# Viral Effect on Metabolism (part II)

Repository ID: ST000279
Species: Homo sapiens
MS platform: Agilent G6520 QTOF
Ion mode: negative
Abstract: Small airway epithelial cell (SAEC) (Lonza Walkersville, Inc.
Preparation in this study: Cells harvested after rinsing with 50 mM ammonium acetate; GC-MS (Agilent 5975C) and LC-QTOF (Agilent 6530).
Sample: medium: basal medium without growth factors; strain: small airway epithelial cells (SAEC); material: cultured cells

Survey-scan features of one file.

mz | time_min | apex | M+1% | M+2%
352.036 | 33.82 | 1.2e3 | - | -
196.994 | 33.82 | 1.2e3 | - | -
263.102 | 33.83 | 1.2e3 | - | -
248.051 | 33.87 | 1.7e3 | - | -
188.939 | 33.90 | 1.1e3 | - | -
211.065 | 33.95 | 1.9e3 | - | -
269.247 | 33.95 | 1.4e3 | - | -
327.016 | 33.98 | 2.0e3 | - | -
397.136 | 34.02 | 1.2e3 | - | -
276.049 | 34.03 | 1.4e3 | - | -
383.121 | 34.03 | 1.0e3 | - | -
138.019 | 34.05 | 1.0e3 | - | -
388.814 | 34.05 | 1.0e3 | - | -
341.027 | 34.08 | 1.5e3 | - | -
347.013 | 34.10 | 1.1e3 | - | -
318.147 | 34.13 | 1.3e3 | - | -
188.941 | 34.15 | 1.0e3 | - | -
581.371 | 34.17 | 1.4e3 | - | -
237.091 | 34.20 | 1.2e3 | - | -
344.994 | 34.22 | 1.4e3 | - | -
196.998 | 34.22 | 1.3e3 | - | -
271.018 | 34.23 | 1.5e3 | - | -
176.983 | 34.25 | 1.2e3 | - | -
263.103 | 34.27 | 1.0e3 | - | -
307.014 | 34.28 | 1.7e3 | - | -
248.048 | 34.32 | 2.2e3 | - | -
248.052 | 34.33 | 1.9e3 | - | -
186.974 | 34.35 | 1.4e3 | - | -
156.950 | 34.35 | 1.4e3 | - | -
318.149 | 34.35 | 1.2e3 | - | -
188.938 | 34.35 | 1.0e3 | - | -
210.927 | 34.37 | 1.1e3 | - | -
480.972 | 34.38 | 1.2e3 | - | -
205.158 | 34.38 | 1.0e3 | - | -
344.988 | 34.40 | 1.4e3 | - | -
165.021 | 34.45 | 1.6e3 | - | -
307.009 | 34.48 | 1.8e3 | - | -
276.050 | 34.48 | 1.4e3 | - | -
194.986 | 34.48 | 1.2e3 | - | -
271.022 | 34.55 | 1.3e3 | - | -
263.041 | 34.57 | 2.5e3 | - | -
263.098 | 34.57 | 1.1e3 | - | -
204.915 | 34.60 | 1.0e3 | - | -
204.913 | 34.62 | 1.2e3 | - | -
291.101 | 34.65 | 1.5e3 | - | -
365.262 | 34.70 | 1.3e3 | - | -
263.041 | 34.75 | 2.2e3 | - | -
325.187 | 34.75 | 1.1e3 | - | -
271.018 | 34.77 | 1.7e3 | - | -
186.973 | 34.77 | 1.2e3 | - | -
248.049 | 34.78 | 1.8e3 | - | -
210.922 | 34.82 | 1.1e3 | - | -
287.102 | 34.85 | 1.2e3 | - | -
276.048 | 34.88 | 1.1e3 | - | -
352.857 | 34.93 | 1.0e3 | - | -
